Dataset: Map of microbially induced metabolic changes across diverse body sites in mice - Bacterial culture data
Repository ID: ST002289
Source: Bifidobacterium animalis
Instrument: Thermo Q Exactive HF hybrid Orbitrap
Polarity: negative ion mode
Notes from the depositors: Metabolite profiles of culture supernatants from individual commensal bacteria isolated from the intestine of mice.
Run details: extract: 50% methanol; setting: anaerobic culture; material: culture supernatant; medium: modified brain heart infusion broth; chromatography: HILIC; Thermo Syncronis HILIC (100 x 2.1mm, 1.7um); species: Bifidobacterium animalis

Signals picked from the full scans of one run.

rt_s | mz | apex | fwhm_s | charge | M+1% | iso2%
352 | 316.096 | 2.1e4 | 4 | - | - | -
352 | 146.045 | 1.7e4 | 6 | - | - | -
352 | 158.045 | 1.5e4 | 7 | - | - | -
352 | 404.144 | 1.5e4 | 4 | - | - | -
352 | 249.966 | 1.4e4 | 5 | - | - | -
352 | 186.018 | 1.4e4 | 5 | - | - | -
352 | 380.203 | 1.3e4 | 4 | - | - | -
352 | 262.038 | 1.1e4 | 3 | - | - | -
352 | 374.207 | 4.3e4 | 25 | - | - | -
352 | 189.051 | 3.6e4 | 5 | - | - | -
352 | 295.971 | 3.1e4 | 5 | - | - | -
352 | 396.137 | 3.0e4 | 5 | - | - | -
352 | 227.078 | 2.9e4 | 5 | - | - | -
352 | 350.132 | 2.4e4 | 5 | - | - | -
352 | 364.127 | 2.0e4 | 4 | - | - | -
352 | 376.222 | 1.8e4 | 4 | - | - | -
352 | 438.147 | 1.5e4 | 4 | - | - | -
352 | 363.958 | 1.4e4 | 5 | - | - | -
352 | 435.147 | 1.0e4 | 4 | - | - | -
353 | 257.113 | 8.9e4 | 6 | 1 | 12 | -
353 | 261.127 | 7.8e4 | 4 | 1 | 9 | -
353 | 187.072 | 2.3e4 | 7 | - | - | -
354 | 316.165 | 2.8e4 | 5 | - | - | -
354 | 296.064 | 1.3e4 | 20 | - | - | -
355 | 403.160 | 1.7e4 | 5 | - | - | -
355 | 171.986 | 1.6e4 | 19 | - | - | -
355 | 356.145 | 6.6e4 | 4 | - | - | -
355 | 189.931 | 2.9e4 | 32 | - | - | -
355 | 300.925 | 1.4e4 | 20 | - | - | -
356 | 232.938 | 6.8e4 | 21 | - | - | -
356 | 185.949 | 2.4e4 | 26 | 1 | 14 | -
356 | 145.941 | 2.2e4 | 22 | - | - | -
356 | 222.983 | 1.7e4 | 20 | - | - | -
356 | 178.920 | 1.1e4 | 24 | - | - | -
357 | 144.959 | 2.1e4 | 25 | - | - | -
357 | 439.218 | 2.1e4 | 5 | - | - | -
357 | 634.268 | 1.8e4 | 3 | - | - | -
358 | 295.140 | 8.7e4 | 5 | 1 | 15 | -
358 | 334.151 | 5.4e4 | 6 | 1 | 17 | -
358 | 127.001 | 3.1e4 | 16 | - | - | -
